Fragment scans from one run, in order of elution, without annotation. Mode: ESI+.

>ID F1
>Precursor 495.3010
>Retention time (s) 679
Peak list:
145.0466 Th / 41
153.1077 Th / 39
172.8852 Th / 57
186.9670 Th / 39
195.1504 Th / 73
210.1421 Th / 43
215.1146 Th / 49
238.1789 Th / 100
251.0849 Th / 49
257.1591 Th / 80
259.1335 Th / 41
265.1669 Th / 65
265.2257 Th / 49
277.0913 Th / 41
281.2033 Th / 49
295.8348 Th / 51
302.0548 Th / 55
363.8578 Th / 53
383.0977 Th / 39
386.1826 Th / 41
392.3292 Th / 41
399.2406 Th / 49
427.1499 Th / 41
435.3187 Th / 57
449.2789 Th / 55
455.2855 Th / 41
458.3870 Th / 53
486.9722 Th / 39

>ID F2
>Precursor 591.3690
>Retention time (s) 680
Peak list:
115.0709 Th / 18
133.0941 Th / 21
177.1093 Th / 16
250.1650 Th / 23
342.0975 Th / 18
371.2332 Th / 19
376.2176 Th / 30
389.2586 Th / 16
414.1298 Th / 23
423.6841 Th / 27
439.2873 Th / 17
448.2300 Th / 21
450.3928 Th / 21
453.2680 Th / 22
458.8791 Th / 21
486.2797 Th / 18
503.8497 Th / 18
544.3932 Th / 32
545.3190 Th / 100
551.2424 Th / 40
574.4576 Th / 28
577.2573 Th / 30

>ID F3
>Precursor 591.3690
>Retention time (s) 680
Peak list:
117.0916 Th / 25
128.1460 Th / 52
144.0768 Th / 42
165.0585 Th / 48
181.1059 Th / 44
185.0823 Th / 25
193.0527 Th / 33
207.1396 Th / 27
218.9905 Th / 57
223.1338 Th / 33
238.0853 Th / 56
256.1275 Th / 47
292.0588 Th / 87
307.2423 Th / 25
323.1157 Th / 25
333.1877 Th / 27
375.3092 Th / 30
407.7851 Th / 28
421.2412 Th / 34
428.2614 Th / 38
432.8886 Th / 46
455.3022 Th / 32
495.4169 Th / 100
505.9219 Th / 29
545.3712 Th / 30
547.4450 Th / 29
548.5951 Th / 58
555.2720 Th / 35

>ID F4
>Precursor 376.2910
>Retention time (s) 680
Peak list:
80.9474 Th / 47
82.9504 Th / 29
89.0620 Th / 30
95.0864 Th / 33
110.1066 Th / 33
113.0529 Th / 59
132.9859 Th / 33
133.1003 Th / 34
134.1042 Th / 27
167.1333 Th / 33
178.1607 Th / 40
195.0280 Th / 27
214.1239 Th / 29
216.0984 Th / 29
217.0945 Th / 27
247.0941 Th / 43
264.1223 Th / 30
279.2368 Th / 30
295.1251 Th / 29
295.1641 Th / 30
317.2149 Th / 47
317.2471 Th / 100
318.0139 Th / 33
319.2915 Th / 34
325.0983 Th / 30
332.2210 Th / 30
335.1958 Th / 37
335.2366 Th / 99

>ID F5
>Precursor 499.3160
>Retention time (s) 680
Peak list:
107.9652 Th / 55
142.9357 Th / 58
167.0404 Th / 79
169.0527 Th / 79
181.1082 Th / 100
200.0146 Th / 76
222.1199 Th / 61
222.1438 Th / 55
256.1796 Th / 100
262.2568 Th / 55
270.2556 Th / 61
277.2301 Th / 64
296.1498 Th / 61
318.6685 Th / 70
331.1580 Th / 70
342.1411 Th / 88
346.9290 Th / 67
371.1676 Th / 55
386.1540 Th / 64
415.3899 Th / 55
419.2020 Th / 61
422.8273 Th / 79
446.3117 Th / 58
458.2738 Th / 82
459.2909 Th / 67
468.2676 Th / 79
483.1330 Th / 58
485.2136 Th / 67

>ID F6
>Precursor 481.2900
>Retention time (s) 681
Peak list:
121.0978 Th / 24
126.9965 Th / 26
133.0842 Th / 25
136.1185 Th / 24
140.0860 Th / 48
141.0871 Th / 24
149.1086 Th / 46
157.0502 Th / 26
177.1130 Th / 23
198.2269 Th / 25
261.2329 Th / 46
275.9482 Th / 31
307.1574 Th / 25
313.2682 Th / 37
317.1558 Th / 31
318.1695 Th / 25
319.1678 Th / 25
320.1729 Th / 55
367.0509 Th / 31
377.2129 Th / 24
392.7162 Th / 25
399.1937 Th / 30
401.2011 Th / 24
419.3123 Th / 51
441.2985 Th / 100
458.3001 Th / 61
465.1982 Th / 42
472.4819 Th / 55

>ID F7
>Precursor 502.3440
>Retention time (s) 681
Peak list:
80.9495 Th / 36
88.0467 Th / 21
103.0774 Th / 32
135.0867 Th / 32
143.1085 Th / 30
157.0446 Th / 23
191.0323 Th / 83
201.1688 Th / 28
247.2104 Th / 28
267.1166 Th / 23
295.1752 Th / 23
301.2118 Th / 100
325.9757 Th / 24
335.2417 Th / 25
360.1895 Th / 21
379.1712 Th / 24
380.1561 Th / 21
380.2518 Th / 26
398.1883 Th / 46
420.2446 Th / 28
434.7850 Th / 23
461.2796 Th / 24
462.4165 Th / 39
462.9713 Th / 26
465.2530 Th / 30
492.9411 Th / 26

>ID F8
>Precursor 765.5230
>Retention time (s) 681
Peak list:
101.0635 Th / 63
139.1428 Th / 44
173.1210 Th / 81
255.0738 Th / 46
294.0708 Th / 56
361.2064 Th / 46
361.3718 Th / 100
386.0267 Th / 49
451.3763 Th / 61
466.4107 Th / 59
468.4253 Th / 49
487.0958 Th / 51
538.1825 Th / 68
591.3903 Th / 56
608.0236 Th / 49
613.1145 Th / 49
624.2101 Th / 59
625.4344 Th / 54
627.3257 Th / 63
639.3801 Th / 81
657.6484 Th / 61
659.3077 Th / 51
661.0803 Th / 61
671.1138 Th / 63
689.2574 Th / 61
694.8096 Th / 71
727.2213 Th / 49
752.3204 Th / 51

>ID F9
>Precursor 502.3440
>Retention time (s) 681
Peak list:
97.0949 Th / 28
131.0797 Th / 20
135.0851 Th / 39
137.0173 Th / 36
147.0957 Th / 82
164.9288 Th / 100
173.0270 Th / 43
185.1326 Th / 23
191.0254 Th / 35
191.0350 Th / 38
203.0896 Th / 22
252.8637 Th / 20
290.1745 Th / 20
295.1723 Th / 24
298.1775 Th / 44
302.1905 Th / 24
305.2408 Th / 21
317.1772 Th / 25
359.2693 Th / 25
362.1999 Th / 26
375.2341 Th / 28
379.1604 Th / 29
379.1768 Th / 32
379.7940 Th / 20
395.7507 Th / 38
440.1985 Th / 25
460.3068 Th / 27
502.3382 Th / 35

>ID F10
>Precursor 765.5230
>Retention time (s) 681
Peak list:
121.0667 Th / 4
133.0815 Th / 4
166.0895 Th / 3
201.1447 Th / 3
252.7870 Th / 4
340.1914 Th / 3
371.2010 Th / 5
371.6711 Th / 3
437.3679 Th / 3
458.2563 Th / 4
495.4070 Th / 6
516.7202 Th / 3
544.3555 Th / 3
545.1852 Th / 5
580.4938 Th / 3
581.3428 Th / 8
645.8859 Th / 3
648.4330 Th / 6
668.5600 Th / 3
675.9404 Th / 9
683.9948 Th / 3
692.2366 Th / 3
717.5521 Th / 3
724.3318 Th / 3
725.3712 Th / 3
731.2286 Th / 3
748.3044 Th / 3
765.5345 Th / 100

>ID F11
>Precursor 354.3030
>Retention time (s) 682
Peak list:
71.0894 Th / 81
83.0876 Th / 42
95.0870 Th / 51
95.0952 Th / 57
97.1011 Th / 83
99.0100 Th / 41
109.1039 Th / 96
111.1243 Th / 42
119.0940 Th / 52
133.0993 Th / 51
135.1208 Th / 53
148.1167 Th / 42
183.0820 Th / 36
189.1741 Th / 32
193.0884 Th / 46
201.0590 Th / 30
223.1520 Th / 49
225.0760 Th / 64
243.1701 Th / 31
251.1003 Th / 48
253.1104 Th / 31
253.1994 Th / 33
254.8663 Th / 100
255.8766 Th / 30
295.2961 Th / 67
320.1668 Th / 35
338.2115 Th / 63
339.2277 Th / 77

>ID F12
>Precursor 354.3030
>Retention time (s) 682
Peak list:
67.0529 Th / 40
69.0657 Th / 48
82.9510 Th / 46
93.0327 Th / 33
96.0888 Th / 32
97.1021 Th / 44
102.9580 Th / 39
121.1019 Th / 29
137.0607 Th / 60
138.1362 Th / 30
147.1162 Th / 33
149.0507 Th / 34
164.9472 Th / 30
174.1024 Th / 45
197.0539 Th / 27
199.0375 Th / 36
205.1900 Th / 32
207.1741 Th / 28
212.0744 Th / 29
215.1458 Th / 36
238.1528 Th / 51
251.1423 Th / 33
254.8702 Th / 100
254.8788 Th / 47
320.3167 Th / 32
336.2356 Th / 33
336.3351 Th / 38
338.1732 Th / 34

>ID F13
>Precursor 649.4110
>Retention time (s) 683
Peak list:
135.1154 Th / 38
145.0780 Th / 48
175.0379 Th / 36
209.1379 Th / 46
224.0344 Th / 44
255.0142 Th / 40
294.2990 Th / 38
310.3163 Th / 38
313.1765 Th / 50
327.9809 Th / 42
375.2097 Th / 48
405.2644 Th / 48
450.2679 Th / 44
453.2439 Th / 70
509.3578 Th / 36
520.1191 Th / 42
537.4006 Th / 38
540.5354 Th / 38
562.2449 Th / 52
564.3379 Th / 38
572.4717 Th / 74
591.4062 Th / 44
603.1826 Th / 40
605.3683 Th / 74
605.4066 Th / 100
609.3490 Th / 62
620.3906 Th / 48
627.9147 Th / 48

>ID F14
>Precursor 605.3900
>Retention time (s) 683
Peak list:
107.0922 Th / 5
150.0322 Th / 4
153.0994 Th / 9
185.0825 Th / 5
191.1818 Th / 3
206.8991 Th / 5
240.1403 Th / 3
276.9821 Th / 3
287.1226 Th / 3
315.2444 Th / 3
355.1677 Th / 5
359.1794 Th / 3
364.1362 Th / 3
371.2583 Th / 3
385.1921 Th / 4
388.2509 Th / 6
436.2668 Th / 9
437.2175 Th / 4
443.4185 Th / 4
452.2071 Th / 4
453.3189 Th / 4
465.2670 Th / 3
519.7078 Th / 3
523.1158 Th / 3
543.3024 Th / 3
547.2433 Th / 3
571.4973 Th / 3
605.3909 Th / 100

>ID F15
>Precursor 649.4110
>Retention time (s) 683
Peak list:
103.0742 Th / 23
117.9628 Th / 22
204.0469 Th / 23
211.0774 Th / 21
304.2065 Th / 52
333.0691 Th / 26
362.2489 Th / 33
383.2213 Th / 26
420.2133 Th / 21
427.2083 Th / 22
431.2030 Th / 26
436.2277 Th / 21
441.1679 Th / 33
468.1964 Th / 28
469.3327 Th / 23
476.6758 Th / 35
484.3574 Th / 22
509.4553 Th / 29
562.1844 Th / 23
565.3549 Th / 33
578.3264 Th / 29
583.3910 Th / 28
613.4180 Th / 83
620.4219 Th / 55
620.9193 Th / 28
632.3917 Th / 100
637.3757 Th / 29
649.4035 Th / 97

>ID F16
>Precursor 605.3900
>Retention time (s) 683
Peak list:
109.0995 Th / 43
117.0834 Th / 43
133.0889 Th / 57
137.0259 Th / 51
150.0913 Th / 53
156.0380 Th / 43
195.1547 Th / 45
216.8413 Th / 51
259.1722 Th / 47
278.2133 Th / 55
287.8263 Th / 45
305.0929 Th / 43
322.9201 Th / 43
340.7954 Th / 43
344.2990 Th / 47
345.2220 Th / 53
352.8867 Th / 49
354.1149 Th / 47
355.1188 Th / 43
428.2267 Th / 57
438.2281 Th / 66
486.2375 Th / 60
518.9879 Th / 55
523.5089 Th / 49
524.2830 Th / 47
562.3445 Th / 51
570.4020 Th / 100
588.4798 Th / 89

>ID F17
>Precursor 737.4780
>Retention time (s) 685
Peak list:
135.1185 Th / 44
175.1350 Th / 44
204.1530 Th / 52
238.8755 Th / 44
253.2274 Th / 92
283.1245 Th / 56
353.2634 Th / 42
357.3611 Th / 40
388.8373 Th / 94
404.3478 Th / 44
433.3119 Th / 40
461.0373 Th / 54
476.2302 Th / 40
511.8302 Th / 58
518.3333 Th / 50
529.2617 Th / 64
535.2808 Th / 42
537.6757 Th / 42
548.9448 Th / 40
551.2914 Th / 42
573.8095 Th / 50
615.0152 Th / 44
625.8467 Th / 100
656.9325 Th / 40
701.4970 Th / 40
721.5939 Th / 90
722.7399 Th / 40

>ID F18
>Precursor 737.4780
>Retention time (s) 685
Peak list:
137.0622 Th / 4
198.1808 Th / 3
230.1106 Th / 4
248.8174 Th / 3
308.1384 Th / 4
340.9733 Th / 5
390.0430 Th / 4
429.0528 Th / 3
436.7977 Th / 5
446.2700 Th / 3
459.2289 Th / 5
479.1882 Th / 3
504.9997 Th / 3
507.1406 Th / 4
528.2665 Th / 3
532.2639 Th / 4
532.8214 Th / 4
538.3468 Th / 4
564.3110 Th / 7
579.0394 Th / 4
596.7551 Th / 5
597.4627 Th / 3
653.3481 Th / 3
677.3984 Th / 4
691.3901 Th / 3
691.5147 Th / 3
737.4873 Th / 100

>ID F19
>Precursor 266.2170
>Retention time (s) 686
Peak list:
69.0731 Th / 5
74.0451 Th / 8
79.0531 Th / 9
80.9743 Th / 7
84.0806 Th / 15
84.0900 Th / 5
84.1126 Th / 7
93.0712 Th / 6
95.0826 Th / 16
95.0914 Th / 6
98.0570 Th / 6
98.9850 Th / 100
98.9931 Th / 17
123.1140 Th / 5
146.0401 Th / 5
149.0272 Th / 5
151.0824 Th / 5
163.0688 Th / 7
180.1473 Th / 7
195.1071 Th / 6
207.0620 Th / 6
209.1246 Th / 7
218.0943 Th / 7
226.0662 Th / 6
232.1234 Th / 7
237.1535 Th / 6
238.1489 Th / 7
252.1756 Th / 7

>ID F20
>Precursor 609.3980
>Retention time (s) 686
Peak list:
109.0998 Th / 39
112.0887 Th / 46
117.0897 Th / 30
117.0967 Th / 34
132.9939 Th / 77
133.0872 Th / 60
156.1089 Th / 34
165.0949 Th / 34
260.2561 Th / 41
266.9996 Th / 30
303.0845 Th / 34
305.2531 Th / 100
307.2229 Th / 47
345.1524 Th / 43
365.3184 Th / 34
389.2560 Th / 30
463.2961 Th / 70
463.3112 Th / 31
464.3069 Th / 56
474.4030 Th / 31
479.3110 Th / 31
481.3241 Th / 30
506.3592 Th / 33
543.3158 Th / 33
563.3896 Th / 43
568.8622 Th / 59
572.1316 Th / 39
574.2139 Th / 51

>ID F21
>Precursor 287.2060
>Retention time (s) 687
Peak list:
68.1009 Th / 5
81.0720 Th / 5
105.0677 Th / 9
107.0865 Th / 13
107.0954 Th / 7
109.1034 Th / 10
121.1033 Th / 22
133.0960 Th / 6
147.1230 Th / 7
149.1360 Th / 7
177.1647 Th / 100
178.1633 Th / 7
178.1748 Th / 5
189.1611 Th / 20
189.1725 Th / 15
203.1798 Th / 6
204.1865 Th / 8
214.1758 Th / 6
217.1680 Th / 6
227.1807 Th / 5
243.2088 Th / 5
244.1352 Th / 6
259.1448 Th / 10
259.2419 Th / 40
269.2257 Th / 6
272.1363 Th / 11
272.1491 Th / 6
273.1560 Th / 24

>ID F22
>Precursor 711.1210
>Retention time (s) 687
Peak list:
133.0985 Th / 3
305.2345 Th / 2
314.0264 Th / 2
330.2662 Th / 3
350.1996 Th / 3
369.2519 Th / 2
385.1187 Th / 2
389.2155 Th / 3
410.2583 Th / 2
447.8393 Th / 3
469.3237 Th / 2
470.2387 Th / 2
474.2787 Th / 2
540.3817 Th / 2
549.2792 Th / 3
617.4073 Th / 4
635.3885 Th / 2
653.3043 Th / 2
666.3449 Th / 2
667.4827 Th / 2
686.3299 Th / 2
693.4449 Th / 2
694.1215 Th / 2
696.9109 Th / 3
711.1309 Th / 100

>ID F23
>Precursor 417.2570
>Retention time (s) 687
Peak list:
69.0678 Th / 5
111.0031 Th / 7
129.0200 Th / 100
185.0705 Th / 10
185.0817 Th / 24
186.0920 Th / 5
233.1099 Th / 5
256.0918 Th / 4
260.9461 Th / 5
335.8334 Th / 6
377.2453 Th / 7
378.1866 Th / 4

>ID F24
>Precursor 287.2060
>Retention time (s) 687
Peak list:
66.0485 Th / 15
81.0749 Th / 14
95.0876 Th / 9
107.0874 Th / 12
109.1055 Th / 17
119.0877 Th / 8
121.0989 Th / 15
133.0985 Th / 13
145.0974 Th / 7
147.1134 Th / 12
161.1347 Th / 8
163.1484 Th / 11
177.1640 Th / 100
177.1720 Th / 24
187.1440 Th / 6
189.1644 Th / 28
189.1732 Th / 20
203.1791 Th / 11
213.1660 Th / 10
244.1141 Th / 8
259.1344 Th / 5
259.2427 Th / 33
259.2575 Th / 10
260.2462 Th / 10
269.2279 Th / 10
273.1227 Th / 9
273.1498 Th / 5
273.1599 Th / 5

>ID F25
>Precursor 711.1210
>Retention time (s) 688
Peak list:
131.0454 Th / 14
133.1043 Th / 8
245.0459 Th / 7
257.0881 Th / 7
281.8509 Th / 16
289.1799 Th / 9
311.2972 Th / 14
371.2405 Th / 8
384.9423 Th / 14
390.9301 Th / 8
402.2809 Th / 8
405.1524 Th / 10
430.9236 Th / 9
439.2678 Th / 7
445.2489 Th / 13
478.9376 Th / 11
491.3461 Th / 8
523.0645 Th / 24
523.3474 Th / 9
543.1755 Th / 12
571.9873 Th / 8
572.3571 Th / 8
580.1381 Th / 14
620.1429 Th / 9
653.3114 Th / 8
693.1997 Th / 8
700.4819 Th / 8
711.1170 Th / 100

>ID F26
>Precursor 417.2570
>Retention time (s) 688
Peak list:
57.0730 Th / 6
104.9947 Th / 12
111.0123 Th / 21
121.0670 Th / 6
129.0193 Th / 100
130.0226 Th / 7
145.0689 Th / 10
147.0258 Th / 5
147.0318 Th / 4
175.1146 Th / 4
183.0854 Th / 10
185.0856 Th / 35
186.0798 Th / 6
191.0325 Th / 4
258.9711 Th / 4
295.0977 Th / 5
315.2388 Th / 8
318.2527 Th / 16
349.9505 Th / 6
364.2984 Th / 5
367.2833 Th / 6
371.1296 Th / 5
373.2919 Th / 4
377.1612 Th / 9
377.1964 Th / 14
377.2237 Th / 34
377.2540 Th / 13
377.2769 Th / 5

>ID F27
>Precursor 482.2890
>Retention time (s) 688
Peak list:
70.0733 Th / 47
80.9477 Th / 20
121.1004 Th / 28
133.0871 Th / 46
137.0567 Th / 21
157.1039 Th / 21
177.1179 Th / 20
183.1761 Th / 58
207.0342 Th / 31
241.2196 Th / 27
279.1689 Th / 24
280.1425 Th / 31
283.1708 Th / 21
323.1787 Th / 29
328.1317 Th / 21
368.2291 Th / 52
369.1478 Th / 26
369.1677 Th / 36
409.3060 Th / 28
412.1512 Th / 24
425.2930 Th / 45
440.2812 Th / 100
441.2000 Th / 21
441.2650 Th / 68
441.2916 Th / 38
442.2247 Th / 27
447.8028 Th / 21
482.2926 Th / 66

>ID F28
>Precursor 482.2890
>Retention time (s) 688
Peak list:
89.0621 Th / 46
109.1034 Th / 16
133.0897 Th / 38
135.0916 Th / 17
152.1131 Th / 100
227.1262 Th / 25
230.0862 Th / 53
245.1555 Th / 29
267.0363 Th / 19
283.1708 Th / 17
286.1621 Th / 18
308.1463 Th / 25
312.9210 Th / 21
318.1600 Th / 40
326.2496 Th / 29
327.1458 Th / 18
351.1491 Th / 24
381.1486 Th / 33
385.2047 Th / 20
395.2477 Th / 19
400.1753 Th / 17
425.2946 Th / 18
441.2464 Th / 21
441.2675 Th / 51
441.3081 Th / 99
442.2687 Th / 18
442.2902 Th / 18
442.3164 Th / 29

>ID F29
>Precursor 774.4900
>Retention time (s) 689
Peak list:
117.0899 Th / 7
153.0925 Th / 5
163.0732 Th / 6
217.1769 Th / 13
263.2330 Th / 6
292.2330 Th / 7
323.2577 Th / 10
343.1357 Th / 9
351.2359 Th / 6
381.3637 Th / 6
382.1920 Th / 8
423.1985 Th / 6
427.4223 Th / 6
463.1835 Th / 11
478.2964 Th / 9
482.1768 Th / 7
522.9816 Th / 10
551.4055 Th / 6
602.5391 Th / 9
603.4133 Th / 6
610.9073 Th / 7
659.3995 Th / 7
675.4958 Th / 14
691.5573 Th / 6
726.3839 Th / 8
730.4763 Th / 6
730.9520 Th / 6
774.4960 Th / 100

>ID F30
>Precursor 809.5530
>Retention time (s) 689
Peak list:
140.0485 Th / 2
162.0750 Th / 2
165.1271 Th / 2
182.9537 Th / 1
229.1034 Th / 2
245.1353 Th / 1
309.0918 Th / 3
322.9552 Th / 3
453.0193 Th / 2
528.2289 Th / 1
608.8569 Th / 1
692.0045 Th / 2
695.8740 Th / 3
764.1108 Th / 2
766.4461 Th / 2
793.3183 Th / 1
794.2983 Th / 1
809.5580 Th / 100

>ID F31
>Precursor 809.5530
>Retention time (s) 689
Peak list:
162.0680 Th / 1
162.0810 Th / 1
270.1757 Th / 1
271.1673 Th / 1
317.1545 Th / 1
395.0957 Th / 2
396.1919 Th / 1
472.7001 Th / 2
476.5070 Th / 1
490.7135 Th / 2
506.2448 Th / 2
530.3437 Th / 1
545.8483 Th / 1
568.3762 Th / 2
605.4859 Th / 2
610.2934 Th / 1
629.2772 Th / 2
643.9865 Th / 1
671.0569 Th / 2
681.8276 Th / 1
699.2786 Th / 1
708.4597 Th / 1
717.7847 Th / 1
725.3082 Th / 2
769.3652 Th / 2
780.5089 Th / 2
802.4757 Th / 2
809.5593 Th / 100

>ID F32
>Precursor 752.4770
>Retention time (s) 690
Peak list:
133.1054 Th / 69
151.0907 Th / 46
175.1254 Th / 49
256.0456 Th / 77
275.0875 Th / 100
299.1703 Th / 64
311.1639 Th / 49
451.3381 Th / 72
459.8292 Th / 49
478.3188 Th / 62
487.0568 Th / 74
506.3766 Th / 51
554.1722 Th / 59
555.3924 Th / 85
563.6934 Th / 54
586.2766 Th / 74
588.3986 Th / 54
609.3701 Th / 56
617.2682 Th / 49
677.1908 Th / 56
689.9581 Th / 59
707.2299 Th / 54
710.5256 Th / 51
713.3508 Th / 51
730.0793 Th / 49
736.7487 Th / 46

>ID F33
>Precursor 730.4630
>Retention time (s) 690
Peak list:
71.0858 Th / 4
133.0850 Th / 4
227.1356 Th / 5
317.1691 Th / 3
317.2743 Th / 4
345.2405 Th / 6
484.2988 Th / 3
502.4458 Th / 3
510.3711 Th / 5
515.0557 Th / 5
542.6915 Th / 4
572.3705 Th / 7
572.9468 Th / 5
586.4318 Th / 4
589.1750 Th / 3
589.4645 Th / 4
634.1173 Th / 3
640.9167 Th / 4
652.5110 Th / 11
673.2190 Th / 3
679.1321 Th / 3
690.4088 Th / 11
698.3547 Th / 4
712.3837 Th / 6
712.6342 Th / 5
713.4795 Th / 3
713.5033 Th / 4
730.4638 Th / 100

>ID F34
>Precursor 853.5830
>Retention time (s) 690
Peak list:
173.1168 Th / 3
364.2906 Th / 3
384.2397 Th / 3
427.0744 Th / 2
440.9554 Th / 3
470.8238 Th / 3
507.2851 Th / 4
550.4847 Th / 3
570.2132 Th / 2
585.1656 Th / 2
594.7511 Th / 4
604.0739 Th / 2
621.5020 Th / 3
681.3353 Th / 3
683.7401 Th / 3
689.9169 Th / 2
733.1469 Th / 2
760.8611 Th / 5
770.4182 Th / 3
771.4771 Th / 4
772.9544 Th / 3
821.4048 Th / 5
853.5935 Th / 100

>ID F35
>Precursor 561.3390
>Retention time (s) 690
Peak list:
123.9483 Th / 11
167.1141 Th / 8
169.9615 Th / 8
188.8611 Th / 7
207.0693 Th / 8
250.8974 Th / 7
263.2451 Th / 14
278.1963 Th / 8
279.2831 Th / 11
286.1370 Th / 8
287.1561 Th / 10
306.1782 Th / 7
306.2362 Th / 9
322.3434 Th / 8
323.1929 Th / 9
359.1443 Th / 27
366.8055 Th / 15
409.1999 Th / 8
428.7894 Th / 13
439.7912 Th / 8
440.3038 Th / 7
475.2145 Th / 8
517.7912 Th / 8
525.3409 Th / 7
525.3622 Th / 17
538.6594 Th / 10
544.1817 Th / 8
561.3411 Th / 100

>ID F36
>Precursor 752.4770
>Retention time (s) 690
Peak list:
123.0396 Th / 48
189.1546 Th / 39
216.9223 Th / 52
219.1392 Th / 39
234.1584 Th / 54
240.8659 Th / 39
335.2328 Th / 43
400.2627 Th / 39
402.7218 Th / 43
404.2993 Th / 46
437.2552 Th / 41
502.0374 Th / 48
538.0934 Th / 41
567.0826 Th / 50
588.1993 Th / 43
589.4976 Th / 41
594.3172 Th / 43
630.3226 Th / 50
639.1517 Th / 100
654.5071 Th / 52
662.2907 Th / 54
666.5724 Th / 57
683.3973 Th / 39
694.5139 Th / 39
696.3881 Th / 39
708.4728 Th / 76
730.8496 Th / 85

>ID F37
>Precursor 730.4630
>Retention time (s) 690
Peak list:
159.1440 Th / 5
169.2025 Th / 7
177.1093 Th / 3
213.2250 Th / 3
298.9031 Th / 3
304.9537 Th / 3
315.8563 Th / 3
359.0476 Th / 3
377.1938 Th / 3
431.2521 Th / 3
468.8043 Th / 3
479.3779 Th / 3
496.7632 Th / 6
504.7676 Th / 3
554.9725 Th / 3
565.4445 Th / 3
605.2672 Th / 5
614.3400 Th / 5
632.4108 Th / 4
683.4056 Th / 3
685.1860 Th / 3
685.2368 Th / 3
686.1833 Th / 3
687.1405 Th / 5
705.0706 Th / 9
708.4317 Th / 3
714.4739 Th / 3
730.4705 Th / 100

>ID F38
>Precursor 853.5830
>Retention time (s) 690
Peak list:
280.1841 Th / 6
316.0648 Th / 5
337.0349 Th / 6
347.3231 Th / 6
408.2375 Th / 8
411.1601 Th / 8
461.0768 Th / 6
482.3285 Th / 5
498.9534 Th / 6
526.4434 Th / 6
531.6280 Th / 5
550.7294 Th / 7
564.2133 Th / 5
564.9980 Th / 6
660.0204 Th / 5
726.2088 Th / 6
733.4350 Th / 8
753.5279 Th / 5
758.8089 Th / 13
759.2642 Th / 7
763.1082 Th / 6
776.2392 Th / 6
776.5460 Th / 10
780.5340 Th / 6
790.6747 Th / 7
813.0405 Th / 5
819.5267 Th / 6
853.5814 Th / 100

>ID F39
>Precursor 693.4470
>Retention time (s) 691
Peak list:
80.9531 Th / 7
115.0735 Th / 3
118.0777 Th / 5
268.1520 Th / 4
377.1223 Th / 3
378.1244 Th / 3
385.2585 Th / 3
386.2928 Th / 4
423.0902 Th / 3
431.7715 Th / 6
482.2872 Th / 3
487.7831 Th / 3
505.7726 Th / 5
529.4568 Th / 3
530.4191 Th / 6
569.2172 Th / 4
611.3983 Th / 4
620.9048 Th / 9
631.4153 Th / 4
635.4747 Th / 3
636.4156 Th / 3
643.9109 Th / 3
653.3926 Th / 3
664.9406 Th / 4
665.7461 Th / 7
671.0381 Th / 3
675.6191 Th / 8
693.4476 Th / 100

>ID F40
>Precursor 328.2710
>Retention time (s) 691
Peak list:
69.0747 Th / 30
95.0894 Th / 39
119.0208 Th / 66
144.1392 Th / 23
155.0734 Th / 24
177.1126 Th / 27
181.8694 Th / 27
187.0140 Th / 30
194.0937 Th / 30
205.1473 Th / 24
216.0306 Th / 22
216.1409 Th / 22
217.1973 Th / 37
227.1428 Th / 43
229.1436 Th / 25
231.1140 Th / 33
231.1768 Th / 23
233.0908 Th / 28
239.1701 Th / 28
241.1909 Th / 23
243.1793 Th / 29
245.2060 Th / 27
253.1744 Th / 22
268.0856 Th / 24
283.1715 Th / 24
283.2393 Th / 27
285.2137 Th / 31
286.2197 Th / 100

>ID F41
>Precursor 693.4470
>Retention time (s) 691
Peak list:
121.0313 Th / 38
190.1998 Th / 40
281.0849 Th / 40
290.1397 Th / 40
296.8717 Th / 64
345.0732 Th / 42
360.0291 Th / 68
373.2090 Th / 48
387.3450 Th / 42
406.0758 Th / 40
412.1851 Th / 36
415.2550 Th / 42
432.1194 Th / 42
438.1949 Th / 40
445.0383 Th / 56
510.2572 Th / 40
525.3615 Th / 54
543.9508 Th / 100
581.2030 Th / 36
590.3540 Th / 36
592.8456 Th / 36
594.3763 Th / 96
612.9879 Th / 48
615.4958 Th / 72
625.2600 Th / 56
633.4097 Th / 42
640.8025 Th / 56
665.7424 Th / 44

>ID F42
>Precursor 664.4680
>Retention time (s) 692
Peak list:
115.0974 Th / 6
207.2214 Th / 5
302.0814 Th / 4
303.1977 Th / 9
329.2023 Th / 6
353.2993 Th / 9
358.3748 Th / 4
371.2024 Th / 5
440.7769 Th / 4
466.3560 Th / 4
483.3464 Th / 4
523.4689 Th / 100
523.4965 Th / 16
524.4775 Th / 37
553.3615 Th / 6
593.4866 Th / 6
624.3968 Th / 7
656.9169 Th / 5

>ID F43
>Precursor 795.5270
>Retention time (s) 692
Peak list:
69.0346 Th / 40
80.9551 Th / 42
175.1321 Th / 100
195.1252 Th / 69
284.1324 Th / 65
349.2292 Th / 46
362.8959 Th / 56
427.2759 Th / 48
429.6986 Th / 44
445.2921 Th / 40
446.2448 Th / 42
460.2832 Th / 58
495.3744 Th / 42
502.3333 Th / 42
535.2142 Th / 42
607.9050 Th / 40
620.2252 Th / 54
639.5989 Th / 44
661.9932 Th / 48
677.4902 Th / 50
695.1020 Th / 42
707.5296 Th / 42
712.4877 Th / 58
732.5941 Th / 42
736.2335 Th / 81
739.4847 Th / 98
749.9338 Th / 65
778.6132 Th / 44

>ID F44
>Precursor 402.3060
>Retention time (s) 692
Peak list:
80.9557 Th / 30
161.0901 Th / 18
165.0531 Th / 20
171.1369 Th / 16
184.0718 Th / 26
204.1425 Th / 20
207.0983 Th / 14
211.1200 Th / 15
223.1411 Th / 16
225.1611 Th / 28
232.1655 Th / 18
242.2428 Th / 15
244.0580 Th / 13
250.1270 Th / 22
279.0327 Th / 13
280.0020 Th / 20
303.1706 Th / 16
320.2063 Th / 29
338.3000 Th / 17
343.1995 Th / 14
356.2916 Th / 23
361.2466 Th / 56
361.2632 Th / 100
362.1708 Th / 16
363.1662 Th / 20
384.2959 Th / 15
385.2652 Th / 18
402.3091 Th / 39

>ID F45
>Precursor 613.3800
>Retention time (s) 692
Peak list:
101.0417 Th / 21
133.0857 Th / 92
154.0833 Th / 27
161.0684 Th / 21
175.0920 Th / 21
183.1804 Th / 38
217.0111 Th / 24
270.2468 Th / 21
275.2273 Th / 28
276.2011 Th / 26
288.1624 Th / 48
305.2541 Th / 100
307.2319 Th / 42
322.1624 Th / 22
333.2484 Th / 27
368.3742 Th / 21
372.2194 Th / 28
383.2320 Th / 28
384.3255 Th / 24
385.1736 Th / 24
419.0354 Th / 22
474.3531 Th / 24
476.2325 Th / 22
483.2614 Th / 28
535.3448 Th / 63
592.2908 Th / 41
602.3572 Th / 28
605.4172 Th / 44

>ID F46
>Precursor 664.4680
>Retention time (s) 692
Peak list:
101.0963 Th / 10
120.9661 Th / 7
145.1143 Th / 7
239.1579 Th / 20
251.0833 Th / 7
281.2496 Th / 7
301.0819 Th / 8
351.1709 Th / 7
357.3451 Th / 7
358.1471 Th / 7
381.1864 Th / 9
402.9948 Th / 8
411.2206 Th / 10
455.3541 Th / 7
500.4596 Th / 8
520.3821 Th / 9
523.4667 Th / 100
523.4867 Th / 98
523.5140 Th / 8
524.4776 Th / 17
524.5073 Th / 24
525.4426 Th / 13
537.0447 Th / 9
623.3433 Th / 10
626.6935 Th / 14
629.4560 Th / 7
647.4344 Th / 8
664.4732 Th / 52

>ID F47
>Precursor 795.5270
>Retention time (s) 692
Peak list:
83.0877 Th / 59
184.0766 Th / 51
192.1461 Th / 76
251.0967 Th / 45
275.8896 Th / 65
423.2339 Th / 43
427.2943 Th / 100
446.8819 Th / 86
537.5680 Th / 43
543.3165 Th / 45
557.3300 Th / 37
563.5042 Th / 51
581.2088 Th / 49
608.4935 Th / 37
629.0295 Th / 76
670.3369 Th / 59
735.9194 Th / 37
751.5276 Th / 37
777.5319 Th / 49
780.5614 Th / 43

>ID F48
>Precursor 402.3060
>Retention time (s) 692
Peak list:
100.1119 Th / 26
121.0881 Th / 26
123.1160 Th / 33
135.1148 Th / 45
140.9855 Th / 25
144.9938 Th / 33
145.1018 Th / 26
152.1477 Th / 33
171.1323 Th / 30
177.0114 Th / 30
179.0706 Th / 26
187.1573 Th / 25
203.1419 Th / 26
213.1059 Th / 26
257.1844 Th / 45
276.1567 Th / 66
279.2076 Th / 33
280.1623 Th / 26
320.7802 Th / 52
361.2087 Th / 43
361.2564 Th / 100
361.3051 Th / 45
362.2667 Th / 31
362.2777 Th / 28
363.2382 Th / 26
366.3171 Th / 58
384.3257 Th / 33
387.4294 Th / 35

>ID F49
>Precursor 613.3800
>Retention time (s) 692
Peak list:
83.0905 Th / 49
91.0502 Th / 24
133.0863 Th / 100
153.0908 Th / 22
259.1038 Th / 39
271.0946 Th / 24
294.3083 Th / 22
328.9386 Th / 30
372.2015 Th / 27
417.2237 Th / 27
418.3531 Th / 27
431.0157 Th / 22
440.2960 Th / 24
443.1951 Th / 22
445.1559 Th / 27
493.2839 Th / 35
499.8775 Th / 30
509.2216 Th / 37
538.2971 Th / 23
552.9329 Th / 24
566.3975 Th / 26
572.2703 Th / 22
575.2682 Th / 26
577.4206 Th / 40
585.2998 Th / 30
590.3928 Th / 32
595.2856 Th / 45
596.4995 Th / 26

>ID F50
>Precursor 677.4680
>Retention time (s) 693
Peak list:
133.0862 Th / 12
175.1476 Th / 12
223.0995 Th / 20
231.1716 Th / 12
260.1627 Th / 17
266.1645 Th / 12
280.2666 Th / 49
284.2155 Th / 23
301.9994 Th / 17
303.1810 Th / 13
363.1685 Th / 15
372.2228 Th / 29
389.1159 Th / 12
444.3298 Th / 17
450.2924 Th / 17
493.3297 Th / 14
510.3947 Th / 15
519.3838 Th / 12
524.3712 Th / 19
535.4418 Th / 12
535.4777 Th / 39
536.4790 Th / 100
536.4958 Th / 80
537.4936 Th / 21
538.1693 Th / 13
637.3089 Th / 26
653.7000 Th / 12
664.7535 Th / 14

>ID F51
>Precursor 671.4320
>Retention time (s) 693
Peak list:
89.0624 Th / 52
117.0903 Th / 52
133.0869 Th / 81
162.9955 Th / 52
173.1166 Th / 68
173.1238 Th / 65
177.1133 Th / 46
215.1541 Th / 88
305.1049 Th / 44
305.1329 Th / 42
309.1873 Th / 50
309.8562 Th / 67
365.2181 Th / 67
389.2729 Th / 75
394.1473 Th / 52
396.2506 Th / 65
459.2959 Th / 46
506.4883 Th / 40
509.3304 Th / 73
530.3931 Th / 77
562.9479 Th / 42
579.6118 Th / 50
599.3920 Th / 50
608.3892 Th / 44
611.4045 Th / 54
655.5018 Th / 42
659.7723 Th / 46
667.2485 Th / 100

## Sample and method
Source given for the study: cover crops
Preparation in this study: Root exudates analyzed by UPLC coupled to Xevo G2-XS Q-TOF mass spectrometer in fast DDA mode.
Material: root exudate
Project: CoverCrop RootExudates LCMS/MS DDA
